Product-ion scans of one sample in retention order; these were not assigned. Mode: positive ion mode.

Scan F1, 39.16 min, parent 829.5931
203.1345 1033; 219.0766 10000; 311.3129 277; 314.2954 239; 524.9556 258; 545.1241 320;
549.3962 494; 551.4536 591; 559.4115 885; 560.3700 292; 571.5011 1100; 572.7122 876;
573.6066 2277; 574.5479 1302; 575.5042 256; 577.2454 348; 599.4495 269; 600.5358 284;
624.2472 269; 636.9962 589; 686.6211 271; 690.6196 379; 700.6123 320; 740.0990 241;
744.4517 950; 745.5555 275; 759.7996 354; 766.6486 288; 770.6779 339; 773.4294 1064;
784.6316 338; 794.2543 263; 811.6725 1183; 813.1730 282; 819.3805 309; 821.3973 419

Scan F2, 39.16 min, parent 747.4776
99.9602 654; 111.0930 10000; 133.0873 1768; 184.0754 3848; 365.1246 630; 433.2685 633;
510.9040 636; 671.2065 643

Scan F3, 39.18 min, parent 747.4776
184.0780 2881; 221.1822 3228; 265.1048 2442; 273.7589 1869; 295.7891 4067; 316.9200 3540;
341.3651 2297; 377.9793 2947; 399.7313 3906; 450.3365 1830; 543.9374 2928; 552.5934 5414;
559.8676 2514; 576.1717 2982; 582.0384 3005; 606.7469 3530; 613.0996 10000; 618.4592 1895;
637.3796 4113; 643.3337 2299; 645.2124 1969; 662.8564 2357; 663.5133 1977; 673.6853 2308;
684.6095 3929; 687.0299 4140; 688.3661 2117; 691.3044 4446; 695.5872 4284; 697.3235 2105;
702.4374 2905; 704.4871 3315; 711.5323 2223; 729.6326 6247; 730.5103 8854; 739.4043 6166

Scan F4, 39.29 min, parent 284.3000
88.1248 735; 102.0944 439; 111.1064 138; 115.1073 117; 123.0392 187; 124.1490 127;
125.0860 259; 127.0967 144; 135.9152 274; 142.1522 165; 143.1753 108; 149.1299 201;
151.0762 313; 158.1351 223; 165.0670 386; 178.2282 119; 179.2219 486; 181.1752 227;
184.1577 117; 186.2201 765; 191.1591 252; 205.1530 205; 211.8015 132; 213.1617 174;
214.2397 237; 223.0742 111; 228.2787 490; 239.2806 130; 242.2570 176; 247.2856 662;
249.2636 4177; 250.0768 269; 255.9495 234; 266.2160 4526; 267.2596 10000; 268.2430 131

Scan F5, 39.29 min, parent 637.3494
147.1188 92; 165.0330 1078; 229.1015 241; 239.0864 217; 241.0650 638; 297.1285 874;
337.0266 121; 353.1914 8169; 393.0908 340; 469.1625 126; 525.1642 515; 525.2299 1672;
581.2107 1079; 581.2927 7778; 637.3497 10000

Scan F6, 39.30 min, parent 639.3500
165.0329 1265; 166.0360 276; 167.0378 104; 229.1018 205; 230.1054 75; 239.0849 80;
240.0887 99; 241.0654 316; 242.0681 216; 243.0699 152; 297.1292 415; 298.1319 488;
299.1348 186; 353.1914 2988; 354.1948 4631; 355.1974 3025; 395.0982 84; 525.2216 257;
526.2257 1158; 527.2293 1262; 581.2855 405; 582.2896 3748; 583.2927 7446; 639.3557 10000

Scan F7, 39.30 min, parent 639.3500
353.2183 740; 354.2119 969; 355.2146 293; 433.2628 107; 525.2449 162; 526.2750 563;
527.2596 334; 581.4261 1171; 582.3837 10000; 583.3010 6953; 583.9451 361

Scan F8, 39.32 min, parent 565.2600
120.9836 490; 121.1031 449; 124.9741 295; 131.0859 391; 137.8960 301; 147.1177 870;
159.0824 1542; 175.0180 676; 175.1148 364; 179.0481 367; 193.0434 803; 213.1664 1126;
215.1453 4199; 223.0543 10000; 239.0515 372; 241.0651 1212; 243.1765 893; 269.1900 352;
271.2086 6650; 279.1173 7876; 282.2809 1383; 297.1281 1353; 310.3148 1726; 316.6793 297;
327.3412 529; 335.1157 272; 335.1805 2314; 349.9908 314; 377.0958 3130; 397.0644 1561;
417.7913 346; 453.1273 5557; 497.0318 307; 509.1906 7788; 565.2537 7524

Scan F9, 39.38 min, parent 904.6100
290.8662 482; 309.0378 955; 311.3723 10000; 314.2136 915; 328.7930 1501; 383.3419 1701;
413.1511 476; 443.1304 709; 471.0187 670; 603.6149 3359; 604.7391 4061; 605.7385 3190;
612.7198 984; 619.5759 571; 620.4237 622; 621.4691 1498; 622.6301 714; 623.4947 3538;
624.6213 3161; 625.3536 633; 633.9515 1023; 663.4427 807; 681.5360 781; 711.3632 484;
717.7803 495; 725.5222 1109; 751.7798 471; 794.4061 916; 813.7795 2203; 830.5438 1065;
839.0607 2394; 846.6342 1519; 859.7523 1163; 879.2264 2138; 886.4097 2277; 887.8346 3720

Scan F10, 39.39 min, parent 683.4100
165.0330 216; 241.0654 113; 297.1284 142; 353.1917 1504; 354.1950 1646; 525.2234 163;
526.2266 463; 581.2869 886; 582.2908 4055; 637.3475 690; 638.3533 10000

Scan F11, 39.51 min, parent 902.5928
229.0907 322; 311.2851 2300; 353.3209 214; 413.1721 219; 504.4280 326; 515.3027 208;
549.8915 238; 553.9969 305; 573.5074 232; 580.8810 441; 601.7078 328; 603.5607 10000;
605.5486 718; 607.5896 441; 610.0744 208; 615.4594 268; 618.6755 258; 621.4985 714;
622.4161 573; 631.5958 279; 644.5256 476; 660.5986 211; 680.1843 291; 689.4044 344;
690.4788 649; 696.7727 253; 746.0439 589; 768.3887 318; 782.7542 587; 784.1942 803;
824.0348 275; 842.2770 223; 857.7510 668; 866.3152 211; 870.3457 434; 885.6410 3555

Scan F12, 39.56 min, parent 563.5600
219.2607 278; 237.1991 798; 251.2619 156; 255.3085 973; 265.2744 1104; 269.3082 216;
281.3479 389; 282.2932 10000; 293.1622 155; 299.1337 276; 313.3076 275; 319.1389 133;
334.4029 209; 335.4011 131; 361.6799 128; 375.4075 187; 413.4588 238; 433.3347 177;
435.2510 186; 451.2307 141; 475.0580 157; 487.5584 133; 491.5306 787; 503.5253 619;
505.1665 223; 506.4198 414; 507.1990 586; 517.5724 261; 518.6840 210; 526.4310 266;
527.8215 198; 529.5556 208; 533.3076 365; 534.3211 451; 545.5256 2742; 546.8650 1306

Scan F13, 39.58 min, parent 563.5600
149.1055 159; 153.1707 173; 227.1643 304; 237.2315 472; 247.2853 422; 255.3082 740;
263.2805 219; 265.3008 485; 280.2555 329; 282.3119 10000; 283.1919 493; 293.2632 240;
307.2515 424; 335.3022 734; 389.1081 174; 389.9754 199; 405.4859 168; 419.4342 189;
473.5202 174; 475.4290 159; 476.0392 198; 491.5688 548; 500.6018 440; 503.3821 854;
507.2266 284; 511.4895 192; 517.5556 160; 518.4158 204; 527.4628 225; 531.3107 211;
533.2251 829; 534.3221 298; 536.1108 288; 545.4771 1787; 546.3788 1069; 547.0604 433

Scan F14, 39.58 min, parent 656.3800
128.9607 505; 133.0871 1520; 167.0638 511; 237.0823 1376; 284.7532 469; 292.1548 554;
328.0782 608; 345.7134 545; 406.2316 540; 449.3503 552; 499.2449 4453; 546.7864 460;
555.3080 10000; 611.3710 6030; 639.3035 1063

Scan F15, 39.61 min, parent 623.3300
147.1184 353; 148.1219 191; 189.1654 107; 190.1697 108; 239.0491 81; 240.0528 53;
245.0006 215; 246.0043 68; 280.1221 51; 295.1139 113; 296.1174 118; 321.0317 82;
352.1783 52; 377.0957 208; 378.0988 226; 379.0997 58; 433.1589 1328; 434.1621 2208;
435.1646 1091; 566.2592 84; 567.2566 53; 623.3242 10000

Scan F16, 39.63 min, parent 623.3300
215.1068 436; 216.0825 342; 239.0170 366; 241.1916 443; 242.2378 443; 243.2445 485;
245.0370 372; 271.2389 585; 272.2030 921; 273.2393 769; 279.1388 593; 280.1461 555;
295.0724 420; 296.1574 427; 321.0091 376; 335.1773 670; 336.1395 995; 337.1446 793;
351.1700 383; 352.2449 407; 361.0781 944; 377.1125 1027; 378.0634 936; 417.1916 6333;
433.1666 5146; 434.1866 8093; 435.1767 2205; 453.2767 455; 454.1528 713; 455.1809 543;
509.1854 672; 510.2360 2634; 511.2122 3555; 565.3419 465; 566.3204 4007; 567.3049 10000

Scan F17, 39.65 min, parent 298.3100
81.1103 238; 97.1264 252; 111.1176 271; 124.1136 231; 138.1754 252; 149.0317 237;
151.1199 279; 171.1758 323; 181.1770 226; 184.0898 249; 185.1388 512; 199.2504 319;
205.1867 219; 212.2236 1951; 223.2027 359; 224.1494 463; 225.1890 635; 226.2693 1439;
227.2570 409; 230.2755 371; 240.2909 316; 241.1495 632; 242.1395 1099; 243.2248 5303;
244.2479 5400; 245.2525 430; 248.2827 641; 252.3131 255; 253.1484 263; 256.2592 296;
261.2459 661; 263.2552 2595; 266.2593 1368; 280.3114 6470; 282.1404 252; 298.3136 10000

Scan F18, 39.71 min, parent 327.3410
83.1177 105; 97.1102 217; 109.1303 146; 133.1176 371; 139.1206 231; 175.0201 914;
184.2378 183; 191.1657 111; 201.2393 365; 209.2496 130; 215.1307 327; 215.9718 110;
227.0530 104; 235.1905 186; 245.2274 383; 249.2902 621; 250.9736 10000; 251.8219 196;
253.3009 297; 255.0849 125; 259.0715 126; 263.2585 272; 264.1324 120; 267.1257 280;
271.1648 622; 274.1299 120; 285.3024 247; 291.2024 405; 292.2903 209; 293.2918 495;
295.3329 1061; 297.3051 368; 299.2302 107; 309.2615 1996; 310.3765 293; 318.8058 111

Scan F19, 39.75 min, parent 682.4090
297.1286 104; 353.1915 2173; 525.2231 441; 581.2875 3665; 637.3491 10000

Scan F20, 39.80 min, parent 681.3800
176.9397 399; 195.0991 575; 223.1307 334; 238.2388 252; 267.0641 268; 311.3617 711;
329.2092 305; 357.6714 438; 397.2719 768; 398.0512 353; 449.4290 535; 451.4095 659;
453.4356 233; 463.1833 280; 474.1924 659; 485.3986 289; 502.4395 250; 513.1997 296;
531.9332 1026; 535.4443 440; 549.3505 263; 556.4567 301; 583.5173 238; 596.0809 293;
621.5953 1775; 622.4499 10000; 623.5061 988; 625.3987 746; 636.5975 1068; 637.4597 4072;
645.3322 417; 646.4516 265; 659.6288 579; 663.3354 1300; 664.2711 489; 672.6418 740

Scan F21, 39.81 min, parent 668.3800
215.1455 126; 216.1490 127; 223.0536 161; 224.0570 122; 271.2082 234; 272.2117 345;
273.2155 190; 279.1178 451; 280.1210 503; 281.1229 199; 335.1807 283; 336.1835 502;
337.1865 342; 433.1592 189; 434.1610 255; 435.1632 222; 453.1292 117; 454.1305 381;
455.1327 425; 509.1916 279; 510.1944 1707; 511.1968 2505; 566.2572 385; 567.2606 1099;
622.3204 1305; 623.3239 10000

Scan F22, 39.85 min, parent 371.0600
116.9693 1196; 118.9850 187; 159.0167 266; 161.0324 188; 192.8997 224; 195.0383 10000;
237.0864 106; 252.9579 187; 268.9528 723; 285.0120 103; 295.0056 180; 311.0003 1011;
329.0110 1223; 353.0474 440; 355.0736 115; 371.0585 765

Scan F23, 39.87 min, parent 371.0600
111.1245 126; 129.1439 300; 133.1389 118; 147.0327 431; 161.1330 338; 195.0048 2100;
231.2010 109; 237.1432 424; 241.2354 285; 252.9691 132; 259.2079 1177; 269.1664 238;
283.2957 223; 294.9929 1477; 299.3096 153; 311.1179 972; 312.2421 151; 313.1046 192;
315.2202 304; 326.2891 143; 327.8801 162; 329.0456 10000; 330.1424 327; 335.2828 156;
339.2488 117; 353.0772 2917; 354.0432 537; 355.1082 7773

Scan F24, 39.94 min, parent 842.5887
311.2826 7487; 369.3772 4030; 381.2858 2090; 399.9794 2564; 411.4651 3925; 522.9526 2461;
523.5934 8127; 558.2724 3680; 560.2773 3895; 568.4355 2571; 569.7009 1970; 571.3391 3884;
584.6364 3140; 585.6218 9858; 586.5884 2921; 587.5770 3107; 588.4327 2060; 599.5026 2433;
641.7235 4610; 652.4230 2713; 653.3569 2026; 661.1248 2129; 723.4192 2627; 741.7448 3341;
746.5038 2060; 757.4642 5180; 787.4050 6195; 798.5157 4629; 804.5284 2466; 816.4010 2204;
823.5294 2232; 824.5510 10000; 825.3364 4184; 826.1598 3861; 831.1112 4970; 833.1765 2459

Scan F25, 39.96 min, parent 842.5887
344.2794 3166; 353.3348 2641; 378.3965 3419; 441.4850 3692; 523.5692 7450; 537.4735 3162;
558.8112 3935; 559.7414 4434; 560.6575 4867; 561.4000 3562; 563.8501 5290; 565.2694 2763;
573.5228 6381; 585.6868 10000; 586.9062 2570; 587.7036 7823; 599.7374 7024; 600.7043 3216;
613.9049 3356; 624.5751 3858; 641.9911 3818; 643.5791 4091; 647.9883 6045; 655.4999 4058;
672.6185 2763; 681.4460 2978; 713.4496 2617; 725.5840 3282; 757.5060 6438; 784.7198 3282;
808.4622 3181; 815.6140 2923; 822.1699 4065; 824.4824 3269; 825.6765 8788; 826.4598 4105

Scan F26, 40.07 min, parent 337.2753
109.1146 238; 137.0681 591; 149.0588 218; 161.1882 353; 163.0771 311; 165.1907 673;
169.1251 200; 175.0527 266; 181.1592 211; 193.1700 374; 195.1326 205; 197.0204 193;
199.1525 220; 203.0897 449; 205.2157 229; 207.1190 415; 221.2617 499; 231.1820 291;
235.2171 487; 245.2050 770; 247.2838 468; 249.2791 580; 253.1332 377; 263.2713 842;
267.2852 479; 277.2003 546; 279.3181 233; 280.3262 364; 281.2683 970; 293.2779 217;
301.3136 1041; 307.2395 10000; 308.1809 265; 309.3268 1100; 319.2401 7119; 320.2881 1305

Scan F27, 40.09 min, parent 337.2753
111.1353 452; 125.1201 295; 137.1376 331; 151.1359 444; 163.1572 164; 165.1440 624;
179.1741 199; 181.1141 250; 211.0240 149; 221.2254 293; 224.1409 234; 225.2220 405;
227.2897 279; 232.1621 233; 235.2454 345; 238.1718 166; 239.1796 278; 241.2703 410;
245.2736 311; 246.2642 622; 253.2929 172; 255.1866 462; 263.2716 520; 264.3136 501;
265.2840 398; 267.2656 170; 279.1281 316; 281.3212 1743; 292.1995 190; 293.2949 240;
295.2434 377; 307.2702 10000; 307.9877 258; 309.3542 646; 319.3257 6880; 328.2390 176

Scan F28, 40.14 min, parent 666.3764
213.1651 100; 215.1452 294; 223.0543 378; 271.2087 692; 279.1176 840; 335.1808 1065;
433.1595 441; 453.1277 628; 509.1905 3772; 565.2544 1675; 621.3169 10000

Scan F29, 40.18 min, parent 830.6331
311.2883 5088; 312.2750 3687; 313.2299 120; 355.3397 171; 356.4419 143; 443.4052 287;
444.4144 318; 503.4888 124; 590.2068 144; 637.4753 911; 638.4877 118; 646.1808 422;
702.3683 613; 726.6647 155; 770.6752 186; 813.0503 464; 813.6863 2703; 814.6318 10000;
815.5272 104

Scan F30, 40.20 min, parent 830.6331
195.0121 102; 309.3088 104; 311.3160 6094; 312.3005 3652; 355.3401 253; 356.3286 136;
443.3042 339; 444.4999 439; 487.4010 128; 488.4444 112; 503.3297 160; 504.3769 101;
590.3187 113; 637.4274 968; 646.3790 423; 702.3666 496; 726.7310 123; 770.6984 184;
813.6505 3474; 814.6377 10000; 815.2783 219

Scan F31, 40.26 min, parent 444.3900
134.8878 1602; 189.8948 1242; 207.9113 1390; 276.1137 1466; 382.1260 1418; 388.1227 6517;
409.9545 1372; 444.3901 10000

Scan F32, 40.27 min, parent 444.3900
163.7928 649; 223.2462 443; 255.2498 430; 269.2536 2534; 276.1323 566; 285.2333 696;
295.2028 415; 300.1498 750; 302.2071 522; 306.2894 423; 311.1399 1125; 312.3489 520;
314.0939 507; 332.2811 410; 342.3023 531; 344.2630 465; 348.2594 497; 354.2986 626;
367.3000 652; 369.8277 496; 371.2930 610; 381.4351 4795; 382.0685 520; 384.3402 2410;
385.2558 1483; 386.7596 943; 388.3417 4067; 398.1562 1028; 399.3203 8018; 400.4367 927;
416.3675 1017; 422.2716 534; 426.2798 9717; 427.3846 10000; 429.1638 3879; 436.2769 1422

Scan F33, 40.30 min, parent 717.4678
191.1807 1151; 325.2963 110; 337.0251 168; 410.2637 304; 498.3683 201; 508.4207 207;
532.0913 615; 546.8959 142; 588.3497 345; 643.1154 151; 644.4135 2629; 659.5001 219;
660.4332 204; 661.3965 448; 672.3855 353; 674.8960 124; 681.3345 125; 685.9587 133;
697.5670 105; 700.4011 10000; 701.6648 211

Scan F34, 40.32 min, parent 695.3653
265.0455 125; 312.3449 133; 428.1981 143; 478.2278 108; 484.4514 128; 489.3794 104;
594.4428 153; 610.3457 250; 621.3936 281; 622.3673 1009; 623.6232 104; 635.5125 263;
637.3659 10000; 638.4501 304; 639.4925 278; 650.3676 225; 678.1973 223

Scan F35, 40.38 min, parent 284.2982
83.0829 797; 102.1252 2507; 113.1293 464; 114.1548 262; 116.0714 2091; 121.0381 233;
125.0890 366; 130.0319 1522; 144.1743 262; 151.0808 337; 158.1658 1021; 170.8221 520;
178.1593 412; 181.2003 1263; 191.1660 345; 200.2264 1597; 214.2132 1039; 242.2744 1844;
248.2888 3760; 254.2046 479; 266.3225 2297; 267.2457 10000

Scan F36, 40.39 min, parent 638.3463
90.8976 123; 134.9390 171; 143.9772 161; 165.0333 1109; 213.1911 139; 241.0647 408;
260.9932 212; 297.1281 875; 298.1299 301; 337.0273 747; 338.0315 289; 353.1917 4076;
354.1946 4018; 393.0908 1969; 394.0948 1153; 438.2969 156; 460.3075 159; 469.1097 209;
470.1237 211; 510.5121 150; 525.1830 964; 526.1851 2986; 581.2332 1235; 581.3099 575;
582.2460 10000; 582.3251 1280

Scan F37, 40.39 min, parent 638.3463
353.1788 950; 354.2628 597; 393.1118 159; 525.2798 156; 526.2815 405; 581.2902 3367;
582.2822 10000; 583.3356 381; 621.3351 2286

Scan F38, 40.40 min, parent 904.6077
297.8742 1528; 307.2113 436; 309.2279 1663; 311.3611 4292; 339.2375 594; 355.3911 1097;
444.2886 2383; 521.4161 661; 523.6083 1196; 547.5177 1149; 603.7095 2664; 604.6458 3533;
605.7552 10000; 621.6038 3867; 622.6030 2510; 624.6128 3582; 631.2104 228; 633.6173 871;
669.2476 999; 711.6108 1044; 716.5891 381; 737.2720 950; 756.6813 1009; 757.6752 532;
761.3533 366; 764.6503 351; 769.6174 603; 782.6630 563; 848.3851 674; 854.2488 486;
861.2120 1437; 868.2496 420; 885.2992 767; 887.9902 2808

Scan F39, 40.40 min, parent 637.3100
165.0330 196; 241.0652 139; 297.1289 224; 337.0277 167; 353.1917 2910; 393.0912 902;
469.1219 149; 525.1844 1970; 581.2452 10000; 637.3005 9834

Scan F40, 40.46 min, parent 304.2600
134.1265 1014; 135.1190 756; 140.1402 1343; 150.1636 538; 163.0611 514; 165.0819 1564;
166.0451 442; 180.2085 702; 188.0845 1429; 233.2010 1281; 234.1382 1570; 241.0991 2257;
245.1413 2742; 248.0584 553; 256.1544 768; 259.2520 1251; 269.0456 1213; 276.1118 2988;
286.2462 10000; 287.0752 5825

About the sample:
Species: Mus musculus
MS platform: LTQ Orbitrap Velos
Preparation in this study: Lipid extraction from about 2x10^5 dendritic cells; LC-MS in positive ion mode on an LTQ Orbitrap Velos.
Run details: material: dendritic cells; method: lipidomics, positive mode, LTQ Orbitrap Velos; treatment: mock inoculum; time: 24 h
Study: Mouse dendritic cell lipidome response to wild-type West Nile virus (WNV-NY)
